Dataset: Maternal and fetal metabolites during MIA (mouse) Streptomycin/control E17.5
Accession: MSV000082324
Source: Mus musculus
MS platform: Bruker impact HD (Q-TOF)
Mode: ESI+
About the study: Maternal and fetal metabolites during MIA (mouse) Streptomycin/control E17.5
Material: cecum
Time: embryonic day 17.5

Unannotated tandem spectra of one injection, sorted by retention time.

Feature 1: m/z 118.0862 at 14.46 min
strong (>30%): 118.087
medium (5-30%): 97.010

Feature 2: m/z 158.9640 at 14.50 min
strong (>30%): 90.978
medium (5-30%): 158.966

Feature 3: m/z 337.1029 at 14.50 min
strong (>30%): 337.101
medium (5-30%): 80.952 110.071 123.040 134.999 158.986 216.924 242.853 243.144 250.178 270.969 281.104 308.904 317.140 317.280
weak (<5%): 319.220

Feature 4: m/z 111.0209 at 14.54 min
strong (>30%): 88.072 97.010 106.021
medium (5-30%): 96.989

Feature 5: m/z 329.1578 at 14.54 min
strong (>30%): 90.976 329.159
medium (5-30%): 102.077 158.964 190.905 191.911 228.909 240.192 262.894 281.904 283.156 284.807 285.110 285.994 327.168 327.220
weak (<5%): 91.052 286.308 298.326

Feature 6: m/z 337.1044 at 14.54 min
strong (>30%): 337.108
medium (5-30%): 85.102 168.007 181.122 237.144 251.113 290.239 294.108 296.865 335.210 335.304

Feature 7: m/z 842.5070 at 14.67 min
strong (>30%): 286.991 842.515
medium (5-30%): 204.085 226.962 287.992 838.519 839.494 840.450
weak (<5%): 87.051 126.057 128.030 131.088 134.043 167.018 186.010 186.071 213.946 217.102 242.290 288.991 305.003 311.986 413.422 436.227 484.339 544.779 582.546 598.257 638.079 663.450 674.285 678.742 817.955 819.562 822.441 823.177

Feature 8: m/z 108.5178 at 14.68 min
strong (>30%): 88.005 98.014 106.017
medium (5-30%): 78.002 97.012

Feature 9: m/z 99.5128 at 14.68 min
strong (>30%): 97.010
medium (5-30%): 78.997 88.005 98.005
weak (<5%): 89.003 90.003 90.952

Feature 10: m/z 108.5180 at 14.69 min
strong (>30%): 87.005 98.015
medium (5-30%): 79.044 86.005 88.103 95.012 96.009 97.991 99.024 100.013 104.986 105.013 106.015
weak (<5%): 82.987 84.998 94.014 97.011 98.955 99.951 103.956

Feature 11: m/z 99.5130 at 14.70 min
strong (>30%): 97.010
medium (5-30%): 84.007 87.006 88.005 89.004 96.009 98.009
weak (<5%): 79.000 89.952 97.080 97.133

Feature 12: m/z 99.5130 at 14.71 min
strong (>30%): 87.006 88.005 96.010 97.010
medium (5-30%): 88.024 92.947 98.009
weak (<5%): 74.937 76.935 79.020 89.002 90.956 97.083

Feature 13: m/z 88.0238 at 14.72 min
strong (>30%): 75.934 85.004 86.001 86.011

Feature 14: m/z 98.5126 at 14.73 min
strong (>30%): 87.005 96.010
medium (5-30%): 97.012
weak (<5%): 77.998 86.008 88.006 90.948 95.012 96.126

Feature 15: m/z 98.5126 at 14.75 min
strong (>30%): 87.005 96.010
medium (5-30%): 78.000 86.007 90.949 97.008
weak (<5%): 88.006 88.954 90.008 95.013 95.987

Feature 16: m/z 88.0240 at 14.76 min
strong (>30%): 78.000 86.007
medium (5-30%): 85.895

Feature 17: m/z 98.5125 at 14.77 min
strong (>30%): 87.005 96.010
weak (<5%): 78.000 86.010 87.072 90.948 97.012

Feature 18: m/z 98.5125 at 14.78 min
strong (>30%): 87.005 96.010
medium (5-30%): 90.949
weak (<5%): 78.002 82.011 88.008 95.011 97.012

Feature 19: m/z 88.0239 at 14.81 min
strong (>30%): 78.002 86.005
medium (5-30%): 85.983

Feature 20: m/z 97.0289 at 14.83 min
strong (>30%): 87.004
medium (5-30%): 78.000 86.009 87.096 87.906 89.045 90.110 92.089

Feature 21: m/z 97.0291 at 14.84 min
strong (>30%): 87.004
medium (5-30%): 90.948 94.013

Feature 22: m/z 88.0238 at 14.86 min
strong (>30%): 82.998 86.006

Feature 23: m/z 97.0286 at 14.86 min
strong (>30%): 87.005
medium (5-30%): 78.001 89.943 90.948

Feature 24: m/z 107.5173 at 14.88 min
strong (>30%): 82.002 84.014 85.009 86.003 89.951 93.021 95.010 104.018 104.983

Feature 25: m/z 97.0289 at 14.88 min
strong (>30%): 87.006
medium (5-30%): 77.999 90.950

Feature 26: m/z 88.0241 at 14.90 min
strong (>30%): 86.008

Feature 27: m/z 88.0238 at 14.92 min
strong (>30%): 84.491 86.009

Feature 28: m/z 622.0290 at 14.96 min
strong (>30%): 622.029
medium (5-30%): 245.937 265.950 267.939 290.931 329.955 349.968 393.971
weak (<5%): 99.995 125.990 184.967 187.947 205.971 223.966 226.970 247.996 254.916 270.924 271.917 289.946 291.945 294.941 309.959 314.838 350.140 351.975 412.977 415.960 419.779 427.761 441.048 478.031 493.497 518.626 564.172 565.739

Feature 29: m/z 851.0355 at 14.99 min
strong (>30%): 245.937 807.996
medium (5-30%): 171.998 182.970 210.922 219.993 254.921 266.927 276.970 290.878 299.927 305.074 327.999 339.938 372.929 372.977 411.963 431.937 451.974 460.962 461.269 471.959 482.020 537.211 543.955 544.989 563.963 564.952 656.567 675.959 676.004 746.906 752.560 779.131 829.892 851.037

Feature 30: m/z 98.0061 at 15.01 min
strong (>30%): 87.005 96.011
medium (5-30%): 77.003 78.002 81.937 88.953 90.948 91.010 95.011
